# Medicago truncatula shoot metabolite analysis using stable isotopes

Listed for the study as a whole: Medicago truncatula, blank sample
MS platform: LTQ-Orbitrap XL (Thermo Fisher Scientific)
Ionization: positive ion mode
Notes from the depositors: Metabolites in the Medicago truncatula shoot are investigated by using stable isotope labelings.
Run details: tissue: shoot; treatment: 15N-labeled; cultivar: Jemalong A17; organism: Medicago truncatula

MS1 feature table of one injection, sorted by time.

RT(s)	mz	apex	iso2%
1539	1261.587	9.2e5	26
1544	375.166	2.8e6	-
1544	392.192	2.8e6	-
1544	397.148	1.5e6	-
1544	436.219	1.0e6	-
1544	357.155	8.6e5	-
1548	1105.508	2.2e6	17
1548	1122.537	2.0e6	20
1548	973.466	1.8e6	16
1548	572.231	1.5e6	-
1548	841.423	1.0e6	-
1548	695.365	9.5e5	-
1550	409.208	4.1e6	-
1550	426.234	2.3e6	-
1550	431.190	1.3e6	-
1553	353.145	3.3e6	-
1553	335.134	1.0e6	-
1557	1091.528	1.2e7	20
1557	959.486	7.3e6	16
1557	813.428	2.2e6	11
1557	827.444	1.6e6	12
1557	929.476	1.0e6	13
1560	1108.555	4.1e6	19
1560	565.242	2.9e6	-
1560	1113.511	1.1e6	19
1567	990.492	1.2e6	15
1567	973.466	8.9e5	-
1572	769.162	1.3e6	8
1576	959.486	1.3e7	17
1576	519.333	5.1e6	5
1576	976.513	3.0e6	17
1576	827.444	2.7e6	12
1576	797.433	1.9e6	12
1576	473.327	1.8e6	4
1576	665.391	1.8e6	8
1576	813.428	1.7e6	11
1576	501.322	1.3e6	4
1576	981.468	1.1e6	15
1576	681.386	9.6e5	9
1576	163.133	9.1e5	-
1586	799.173	2.4e6	11
1590	987.481	4.5e6	17
1590	1004.507	1.4e6	18
1590	825.428	1.1e6	-
1590	513.218	9.3e5	-
1600	478.193	1.4e6	-
1600	461.166	1.3e6	-
1610	500.271	1.1e7	3
1610	505.226	6.5e6	3
1610	483.245	3.1e6	3
1610	249.061	1.4e6	-
1610	982.508	1.3e6	14
1610	528.302	1.3e6	-
1610	261.099	9.5e5	-
1610	965.482	8.7e5	-
1616	1105.544	1.6e6	20
1618	975.517	3.0e6	16
1620	588.287	8.1e6	4
1620	593.243	2.6e6	4
1622	547.146	9.2e6	5
1622	582.183	1.4e6	4
1622	485.312	1.1e6	-
1627	574.271	2.2e6	-
1629	483.244	1.8e6	2
1629	505.226	8.6e5	-
1632	1221.555	3.0e6	24
1632	1089.512	2.9e6	18
1632	1238.582	2.3e6	24
1632	630.255	2.1e6	-
1632	957.470	1.6e6	16
1632	503.338	1.2e6	5
1632	679.370	9.4e5	-
1632	457.332	9.1e5	-
1632	825.428	8.7e5	-
1649	500.271	1.5e6	-
1656	750.376	1.3e6	-
1658	547.146	1.0e6	-
1661	957.470	3.2e6	15
1661	825.428	1.7e6	13
1663	1089.512	5.1e6	20
1663	1106.539	3.6e6	21
1663	517.135	3.5e6	4
1663	679.370	1.8e6	10
1663	457.332	1.7e6	5
1663	584.747	1.3e6	-
1663	1111.495	1.3e6	18
1663	564.234	1.2e6	-
1672	469.229	3.4e6	2
1672	486.255	3.0e6	-
1672	491.211	1.4e6	-
1672	1075.534	1.3e6	19
1672	379.160	1.0e6	-
1676	571.312	7.2e6	6
1676	611.305	1.2e6	6
1676	606.350	1.1e6	5
1680	503.338	5.0e6	5
1680	679.370	5.0e6	9
1680	457.332	4.8e6	4
1680	957.471	4.6e6	16
1680	974.498	3.9e6	16
1680	825.428	3.2e6	12
1680	661.360	1.2e6	9
1680	811.413	1.1e6	12
1682	979.453	1.4e6	15
1682	498.213	1.2e6	-
1689	973.502	3.0e6	-
1689	943.491	1.6e6	13
1696	1002.492	1.1e6	15
1698	985.465	2.9e6	17
1698	959.523	1.9e6	15
1705	836.377	1.6e6	10
1705	819.351	9.1e5	11
1705	971.486	9.0e5	-
1710	500.271	1.2e6	-
1717	665.276	2.4e6	9
1717	664.279	1.9e6	-
1717	661.288	1.2e6	76
1719	442.229	4.9e7	2
1719	447.184	1.8e7	2
1719	866.425	6.6e6	10
1719	849.398	6.2e6	12
1719	351.129	5.1e6	2
1719	249.061	4.6e6	2
1719	369.140	4.1e6	2
1719	470.261	2.7e6	2
1719	425.203	2.4e6	-
1719	656.274	2.4e6	-
1719	444.176	2.2e6	-
1719	673.256	2.0e6	8
1719	317.124	1.9e6	-
1719	247.045	1.9e6	-
1719	231.050	1.8e6	-
1719	333.119	1.6e6	-
1719	177.149	1.5e6	-
1719	868.372	1.5e6	-
1719	201.040	1.5e6	-
1719	973.503	1.4e6	18
1719	335.134	1.1e6	-
1719	127.039	1.0e6	-
1719	305.124	9.6e5	-
1719	871.381	8.8e5	10
1719	1080.470	8.7e5	-
1728	827.444	1.0e6	12
1736	469.229	2.6e6	2
1736	486.255	1.3e6	-
1736	491.211	1.1e6	-
1738	866.424	1.0e6	11
1738	177.149	8.9e5	-
1756	357.155	9.5e5	-
1758	442.229	1.1e6	-
1779	171.149	1.6e6	-
1800	555.190	1.2e6	5
1803	1099.534	1.6e6	20
1807	959.522	7.7e6	18
1809	420.223	1.2e6	-
1811	396.223	1.5e6	-
1811	401.179	9.4e5	-
1811	229.589	8.6e5	-
1832	420.223	1.9e6	-
1855	953.475	9.3e5	14
1866	470.260	7.1e6	2
1866	475.216	2.2e6	2
1881	957.507	9.4e5	16
1885	345.155	2.1e6	-
1885	363.166	1.5e6	-
1885	472.207	1.4e6	-
1885	249.061	9.0e5	-
1886	470.260	1.8e7	3
1886	475.216	6.3e6	2
1886	922.487	2.2e6	13
1886	217.073	9.1e5	-
1901	482.260	1.3e6	2
1901	465.234	1.0e6	-
1917	470.260	2.7e6	3
1922	1083.538	1.2e6	21
1926	482.260	1.0e6	-
1936	484.276	3.3e7	3
1936	489.231	9.2e6	3
1936	950.518	5.7e6	14
1936	955.474	2.1e6	12
1936	719.344	1.3e6	-
1936	512.308	1.0e6	3
1971	795.454	1.5e6	11
1973	588.323	5.6e6	5
1973	593.279	2.6e6	5
1973	571.297	2.2e6	5
1973	305.126	8.6e5	-
1987	484.276	3.4e6	2
1987	489.231	9.6e5	-
1998	1045.558	1.7e7	21
1998	562.770	1.1e6	-
1998	1067.541	9.5e5	21
2003	317.282	8.8e5	-
2014	943.527	2.2e7	18
2014	965.509	1.5e6	15
2014	104.837	1.3e6	-
2014	511.754	1.1e6	-
2018	484.276	1.9e6	2
2044	1045.559	2.6e6	19
2063	1131.559	1.5e6	20
